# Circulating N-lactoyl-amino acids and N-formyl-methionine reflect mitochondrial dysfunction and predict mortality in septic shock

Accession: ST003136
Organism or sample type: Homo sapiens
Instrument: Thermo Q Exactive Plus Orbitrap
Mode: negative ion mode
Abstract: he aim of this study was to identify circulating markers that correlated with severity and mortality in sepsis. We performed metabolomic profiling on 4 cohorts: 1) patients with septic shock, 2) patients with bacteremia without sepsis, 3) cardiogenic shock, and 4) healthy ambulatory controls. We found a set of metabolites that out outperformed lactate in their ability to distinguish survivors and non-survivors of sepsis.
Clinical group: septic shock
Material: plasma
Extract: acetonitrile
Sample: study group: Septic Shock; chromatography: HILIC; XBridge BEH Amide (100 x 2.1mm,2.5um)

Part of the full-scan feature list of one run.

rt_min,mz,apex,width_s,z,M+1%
6.54,236.078,1.4e5,8,-,-
6.54,451.116,1.0e5,4,-,-
6.54,620.720,9.4e4,5,-,-
6.54,260.966,7.9e4,4,-,-
6.54,394.005,6.2e4,4,-,-
6.54,480.785,4.2e4,5,-,-
6.56,238.891,9.5e5,6,-,-
6.56,456.808,8.4e5,5,-,-
6.56,218.905,4.7e5,5,-,-
6.56,314.877,3.3e5,5,-,-
6.56,358.841,3.0e5,6,-,-
6.56,478.790,2.3e5,6,-,-
6.56,632.204,2.0e5,5,1,23
6.56,120.938,1.9e5,7,-,-
6.56,598.739,1.7e5,5,-,-
6.56,180.942,1.7e5,5,-,-
6.56,136.952,1.3e5,5,-,-
6.56,500.771,1.3e5,6,-,-
6.56,338.854,1.2e5,5,-,-
6.56,232.883,1.2e5,5,-,-
6.56,96.442,1.1e5,5,-,-
6.56,218.913,1.0e5,5,-,-
6.56,240.887,8.6e4,5,-,-
6.56,530.969,8.6e4,5,-,-
6.56,161.948,8.1e4,5,-,-
6.56,134.916,7.9e4,7,-,-
6.56,95.952,7.4e4,6,-,-
6.56,105.047,7.0e4,18,-,-
6.56,244.113,5.3e4,8,-,-
6.56,157.087,4.7e4,13,-,-
6.56,213.078,4.0e4,13,-,-
6.58,88.988,9.2e5,8,-,-
6.58,380.822,2.4e5,7,-,-
6.58,116.983,1.8e5,8,-,-
6.58,114.933,1.7e5,10,-,-
6.58,92.026,9.7e4,24,-,-
6.58,130.087,7.0e4,23,-,-
6.58,522.754,6.5e4,6,-,-
6.58,227.087,6.4e4,23,-,-
6.58,360.837,5.9e4,5,-,-
6.58,552.951,4.6e4,7,-,-
6.58,171.006,4.0e4,13,-,-
6.60,173.009,1.2e6,12,1,5
6.60,260.873,5.1e5,7,-,-
6.60,176.934,3.5e5,5,-,-
6.60,175.937,3.1e5,5,-,-
6.60,402.804,1.9e5,7,-,-
6.60,141.074,7.7e4,16,-,-
6.60,382.869,7.5e4,5,-,-
6.60,303.083,7.5e4,5,-,-
6.60,143.915,7.1e4,13,-,-
6.60,331.839,6.8e4,7,-,-
6.60,355.088,5.0e4,8,-,-
6.60,276.847,4.6e4,7,-,-
6.60,262.869,4.4e4,7,-,-
6.62,116.929,6.9e5,5,-,-
6.62,194.906,6.0e5,5,-,-
6.62,282.948,3.3e5,10,-,-
6.62,240.938,2.5e5,10,-,-
6.62,322.941,1.4e5,6,-,-
6.62,306.909,9.2e4,5,-,-
6.62,117.929,8.2e4,5,-,-
6.64,135.030,1.1e6,6,-,-
6.64,195.051,1.0e6,5,-,-
6.64,172.958,9.2e5,4,-,-
6.64,333.059,8.5e5,5,-,-
6.64,94.981,6.3e5,6,-,-
6.64,165.040,5.4e5,5,-,-
6.64,115.004,3.8e5,8,-,-
6.64,246.981,2.9e5,5,-,-
6.64,107.045,2.4e5,5,-,-
6.64,204.971,2.2e5,5,-,-
6.64,203.067,2.1e5,13,-,-
6.64,147.041,1.6e5,5,-,-
6.64,131.046,1.6e5,6,-,-
6.64,117.016,1.4e5,6,-,-
6.64,104.035,1.3e5,6,-,-
6.64,263.012,1.2e5,5,-,-
6.64,193.035,1.1e5,5,-,-
6.64,118.051,9.8e4,6,-,-
6.64,157.014,5.4e4,5,-,-
6.66,335.047,6.3e5,4,-,-
6.66,166.014,6.1e5,13,-,-
6.66,175.025,4.4e5,5,-,-
6.66,91.030,2.4e5,30,-,-
6.66,373.010,2.1e5,4,-,-
6.66,149.009,1.3e5,19,-,-
6.66,312.823,7.3e4,22,-,-
6.66,139.040,6.9e4,4,-,-
6.66,124.040,5.1e4,22,-,-
6.68,605.157,9.7e5,3,-,-
6.70,123.043,9.0e5,6,-,-
6.70,347.003,3.9e5,20,-,-
6.70,212.075,2.6e5,297,-,-
6.70,348.999,1.3e5,20,-,-
6.72,951.158,1.1e6,5,1,30
6.72,88.040,9.1e5,6,-,-
6.72,159.114,7.3e5,6,-,-
6.72,643.104,7.3e5,9,1,18
6.72,288.394,7.1e5,6,-,-
6.72,293.811,7.0e5,6,-,-
6.72,187.072,6.1e5,6,-,-
6.72,203.104,5.6e5,5,-,-
6.72,77.298,5.4e5,6,-,-
6.72,145.540,5.4e5,6,-,-
6.72,913.211,4.9e5,5,1,39
6.72,143.082,4.4e5,7,-,-
6.72,157.098,4.4e5,5,-,-
6.72,663.061,4.3e5,5,-,-
6.72,337.021,4.2e5,6,-,-
6.72,292.100,4.1e5,6,-,-
6.72,86.025,3.4e5,7,-,-
6.72,215.067,3.3e5,6,-,-
6.72,244.001,3.3e5,6,-,-
6.72,114.056,3.3e5,7,-,-
6.72,233.078,2.8e5,6,-,-
6.72,625.113,2.3e5,5,-,-
6.72,73.023,2.1e5,5,-,-
6.72,255.233,2.1e5,96,-,-
6.72,248.973,2.0e5,267,-,-
6.72,293.177,1.6e5,9,-,-
6.72,101.048,1.5e5,7,-,-
6.72,189.088,1.0e5,5,-,-
6.72,973.138,1.0e5,10,-,-
6.72,142.051,9.2e4,8,-,-
6.74,164.510,1.2e6,6,-,-
6.74,681.049,6.3e5,6,1,16
6.74,496.045,6.3e5,5,-,-
6.74,505.040,6.2e5,5,2,61
6.74,989.105,5.9e5,5,1,59
6.74,369.060,5.3e5,7,-,-
6.74,426.996,5.0e5,7,-,-
6.74,82.259,5.0e5,6,-,-
6.74,311.019,5.0e5,5,-,-
6.74,169.977,4.3e5,6,-,-
6.74,366.986,2.8e5,8,-,-
6.74,168.006,2.6e5,6,-,-
6.74,640.094,2.4e5,5,-,-
6.74,217.003,2.1e5,5,-,-
6.74,86.023,1.5e5,6,-,-
6.74,201.088,1.4e5,6,-,-
6.74,174.041,1.3e5,7,-,-
6.74,125.987,8.4e4,5,-,-
6.74,90.028,7.8e4,474,-,-
6.76,670.058,2.6e5,3,-,-
6.76,305.099,2.1e5,9,-,-
6.76,175.072,8.3e4,15,-,-
6.78,92.035,7.7e5,17,-,-
6.78,237.007,3.2e5,7,-,-
6.78,397.079,2.9e5,10,-,-
6.80,205.035,9.7e5,11,-,-
6.80,83.025,8.4e5,332,-,-
6.80,191.009,2.9e5,15,-,-
6.80,391.009,2.4e5,7,-,-
6.80,935.193,9.6e4,5,1,48
6.80,411.031,9.4e4,11,-,-
6.80,112.937,8.7e4,3,-,-
6.80,118.998,6.5e4,24,-,-
6.80,116.983,6.0e4,12,-,-
6.80,995.121,4.9e4,6,-,-
6.80,175.025,4.5e4,12,-,-
6.82,101.061,1.0e6,30,-,-
6.82,165.040,5.9e5,140,-,-
6.82,209.030,5.7e5,23,1,11
6.82,85.030,4.5e5,5,-,-
6.82,307.078,3.0e5,5,-,-
6.82,665.085,1.4e5,21,1,41
6.82,272.071,1.3e5,12,-,-
6.82,703.032,1.1e5,13,-,-
6.82,636.085,9.0e4,6,-,-
6.82,188.057,7.2e4,5,-,-
6.82,130.087,6.5e4,171,-,-
6.82,105.019,4.6e4,28,-,-
6.82,607.131,4.2e4,9,-,-
6.83,92.035,7.3e5,125,-,-
6.83,389.061,2.5e5,15,-,-
6.83,116.928,1.3e5,6,-,-
6.83,235.046,1.1e5,8,-,-
6.83,126.905,8.5e4,151,-,-
6.83,337.040,7.8e4,9,-,-
6.83,627.139,7.4e4,12,-,-
6.83,741.075,6.0e4,8,-,-
6.83,217.016,5.6e4,11,-,-
6.83,80.012,4.6e4,28,-,-
6.83,130.023,4.4e4,27,-,-
6.85,87.009,6.7e5,62,-,-
6.85,294.993,5.2e5,14,-,-
6.85,305.063,1.6e5,6,-,-
6.85,293.997,1.3e5,14,-,-
6.85,250.987,1.0e5,11,-,-
6.85,158.989,6.6e4,24,-,-
6.85,223.082,5.6e4,57,-,-
6.85,158.993,4.3e4,6,-,-
6.85,763.059,4.2e4,14,-,-
6.85,649.120,3.9e4,8,-,-
6.87,146.046,1.3e5,39,-,-
6.87,118.942,1.1e5,38,-,-
6.87,401.069,9.3e4,6,-,-
6.87,127.001,6.2e4,43,-,-
6.87,709.049,5.7e4,16,-,-
6.89,129.019,6.4e5,58,-,-
6.89,449.152,5.6e5,5,1,18
6.89,73.030,5.5e5,10,-,-
6.89,335.047,3.7e5,24,1,10
6.89,94.981,3.7e5,11,-,-
6.89,433.014,3.4e5,18,1,19
6.89,190.932,1.9e5,17,-,-
6.89,473.007,6.0e4,11,-,-
6.89,224.072,5.3e4,5,-,-
6.89,144.976,4.8e4,76,-,-
6.89,192.467,4.8e4,16,-,-
6.89,189.589,4.5e4,16,-,-
6.89,207.015,4.4e4,20,-,-
6.91,91.030,2.3e5,13,-,-
6.91,190.930,1.0e5,13,-,-
6.91,261.073,8.9e4,10,-,-
6.91,725.015,8.2e4,14,-,-
6.91,191.039,7.7e4,18,-,-
6.91,312.823,6.8e4,237,-,-
6.91,191.003,5.8e4,10,-,-
6.93,357.029,1.9e5,25,-,-
6.93,113.024,1.0e5,284,-,-
6.93,191.110,8.8e4,18,-,-
6.93,335.157,7.4e4,6,-,-
6.93,125.024,4.1e4,27,-,-
6.95,147.030,7.1e5,100,1,7
6.95,341.999,5.0e5,18,-,-
6.95,116.928,2.1e5,7,-,-
6.95,247.057,1.1e5,7,-,-
6.95,194.027,7.7e4,18,-,-
6.95,515.018,7.4e4,20,-,-
6.95,503.162,7.1e4,7,-,-
6.95,563.183,4.7e4,6,-,-
6.95,227.087,4.7e4,89,-,-
6.95,120.057,4.3e4,271,-,-
6.97,196.976,1.1e5,6,-,-
6.97,293.135,9.1e4,12,-,-
6.97,470.972,6.5e4,21,-,-
6.97,200.945,6.4e4,64,-,-
6.97,229.046,4.5e4,6,-,-
6.97,731.031,4.2e4,11,-,-
6.99,448.990,1.6e5,21,1,12
6.99,143.916,1.4e5,24,-,-
6.99,439.032,7.5e4,24,-,-
6.99,142.996,6.5e4,78,-,-
6.99,373.003,4.7e4,22,-,-
7.01,74.025,9.6e4,446,-,-
7.01,253.032,7.2e4,15,-,-
7.01,190.999,6.0e4,16,-,-
7.01,213.002,5.1e4,70,-,-
7.01,425.998,4.7e4,27,-,-
7.01,343.977,4.0e4,12,-,-
7.03,73.030,5.5e5,5,-,-
7.03,190.993,4.4e4,23,-,-
7.03,240.001,4.0e4,26,-,-
7.05,94.981,3.9e5,10,-,-
7.05,307.151,1.6e5,11,-,-
7.05,313.172,6.8e4,11,-,-
7.07,343.003,8.7e4,25,-,-
7.07,151.984,8.2e4,16,-,-
7.07,103.004,6.4e4,159,-,-
7.07,240.015,5.5e4,15,-,-
7.07,74.007,5.4e4,14,-,-
7.07,336.994,5.3e4,19,-,-
7.07,191.056,4.6e4,22,-,-
7.09,73.030,5.0e5,63,-,-
7.09,260.998,3.8e5,21,1,7
7.09,120.012,3.5e5,16,-,-
7.09,203.067,1.1e5,37,-,-
7.09,411.043,1.0e5,68,-,-
7.09,358.976,7.8e4,28,-,-
7.09,137.036,7.0e4,65,-,-
7.09,238.093,6.0e4,328,-,-
7.12,320.062,2.9e5,5,1,13
7.12,302.052,1.0e5,5,-,-
7.12,300.991,9.2e4,21,-,-
7.12,117.016,7.7e4,62,-,-
7.12,455.007,6.6e4,67,-,-
7.12,380.958,6.1e4,27,-,-
7.12,382.994,4.4e4,16,-,-
7.16,163.025,1.0e5,164,-,-
7.16,202.120,5.1e4,14,-,-
7.16,349.089,4.4e4,5,-,-
7.18,722.708,2.0e5,10,2,78
7.18,700.713,5.2e4,9,2,74
7.18,733.699,3.9e4,9,2,88
7.20,221.060,8.3e4,15,-,-
7.20,270.943,4.6e4,61,-,-
7.24,368.059,5.9e4,12,-,-
7.26,85.005,3.8e5,115,-,-
7.33,145.014,7.4e4,177,-,-
7.33,149.045,4.1e4,111,-,-
7.35,263.013,1.1e5,62,-,-
7.35,446.964,5.3e4,52,-,-
7.35,295.005,4.2e4,62,-,-
7.35,302.948,4.1e4,60,-,-
7.37,154.062,5.0e5,59,-,-
7.37,91.030,2.3e5,29,-,-
7.37,167.021,2.2e5,22,-,-
7.39,204.971,1.6e5,63,-,-
7.39,302.065,4.5e4,6,-,-
7.41,155.002,1.2e6,22,-,-
7.41,181.010,5.2e5,69,-,-
7.41,305.023,6.0e4,60,-,-
7.41,433.026,5.3e4,57,-,-
7.43,167.021,2.3e5,87,-,-
7.43,328.984,8.9e4,61,-,-
7.43,286.974,8.4e4,56,-,-
7.46,274.141,5.4e4,10,-,-
7.46,260.125,4.0e4,10,-,-
7.54,201.136,5.5e5,11,1,9
7.54,283.139,6.1e4,13,-,-
7.54,223.118,4.8e4,13,-,-
7.54,665.215,4.8e4,8,-,-
7.56,183.016,5.1e4,118,-,-
7.60,321.095,4.4e4,13,-,-
7.65,196.983,4.5e4,57,-,-
7.65,180.952,4.1e4,63,-,-
7.67,220.945,8.6e4,60,-,-
7.67,216.920,4.6e4,65,-,-
7.69,78.959,8.3e5,52,-,-
7.69,91.030,2.1e5,14,-,-
7.69,364.961,1.4e5,54,-,-
7.69,182.989,4.8e4,80,-,-
7.69,116.972,4.7e4,57,-,-
7.73,178.973,7.4e5,59,1,3
7.73,262.955,8.6e4,57,-,-
7.75,246.981,2.4e5,67,-,-
7.75,200.955,9.0e4,56,-,-
7.75,191.013,8.9e4,29,-,-
7.75,118.952,8.4e4,62,-,-
7.75,345.015,5.0e4,61,-,-
7.77,260.976,3.6e5,56,-,-
7.77,342.896,4.9e4,46,-,-
7.77,402.917,4.1e4,45,-,-
7.80,282.958,3.3e5,55,-,-
7.80,298.932,2.2e5,46,-,-
7.80,380.935,9.5e4,46,-,-
7.80,238.911,4.7e4,42,-,-
7.80,278.932,4.5e4,41,-,-
7.82,314.906,7.6e4,42,-,-
7.82,320.913,7.0e4,46,-,-
7.84,200.986,1.0e5,43,-,-
7.84,336.888,7.7e4,43,-,-
7.86,256.950,4.6e4,38,-,-
7.90,78.959,8.4e5,135,-,-
7.90,276.950,5.3e4,47,-,-
7.92,234.914,4.9e4,28,-,-
7.92,198.984,4.2e4,26,-,-
7.95,191.012,1.0e5,27,-,-
7.99,213.086,1.0e5,10,-,-
7.99,143.035,4.3e4,167,-,-
8.03,413.023,9.0e4,18,-,-
8.03,397.048,6.0e4,10,-,-
8.03,359.093,5.6e4,11,-,-
8.05,255.108,8.6e5,15,1,8
8.05,305.048,2.1e5,18,1,9
8.05,277.089,1.8e5,13,-,-
8.05,375.066,1.7e5,12,-,-
8.05,391.041,1.2e5,18,-,-
8.05,327.176,7.9e4,9,-,-
8.05,231.063,4.0e4,16,-,-
8.07,293.063,4.6e5,16,1,7
8.07,271.081,3.2e5,16,1,7
8.07,369.198,3.1e5,10,1,14
8.07,195.086,2.8e5,15,1,9
8.07,337.111,1.5e5,16,-,-
8.07,174.102,9.8e4,13,-,-
8.07,193.035,7.7e4,89,-,-
8.07,451.201,7.7e4,11,-,-
8.07,251.041,6.8e4,38,-,-
8.09,347.216,1.5e5,10,-,-
8.09,156.078,8.7e4,12,-,-
8.09,489.157,8.1e4,10,-,-
8.09,445.193,6.9e4,10,-,-
8.09,178.059,4.8e4,12,-,-
8.09,521.328,4.7e4,9,-,-
8.09,419.114,4.6e4,11,-,-
8.11,195.051,6.8e5,119,1,7
8.11,182.032,5.0e5,291,-,-
8.11,118.051,8.5e4,27,-,-
8.11,467.175,8.0e4,11,-,-
8.11,216.135,4.6e4,13,-,-
8.13,341.192,2.0e5,11,1,14
8.13,155.046,1.3e5,32,-,-
8.13,107.046,1.2e5,69,-,-
8.13,325.162,9.2e4,13,-,-
8.13,139.026,6.5e4,98,-,-
8.13,104.036,5.9e4,79,-,-
8.13,309.037,5.9e4,15,-,-
8.13,145.156,4.6e4,6,-,-
8.13,230.076,4.1e4,12,-,-
8.15,154.062,9.6e5,15,1,7
8.15,94.981,6.7e5,249,-,-
8.15,189.124,2.3e5,11,1,8
8.15,333.079,1.8e5,11,-,-
8.15,168.078,1.2e5,19,-,-
8.15,331.100,9.0e4,12,-,-
8.15,175.072,7.7e4,31,-,-
8.15,327.201,6.9e4,11,-,-
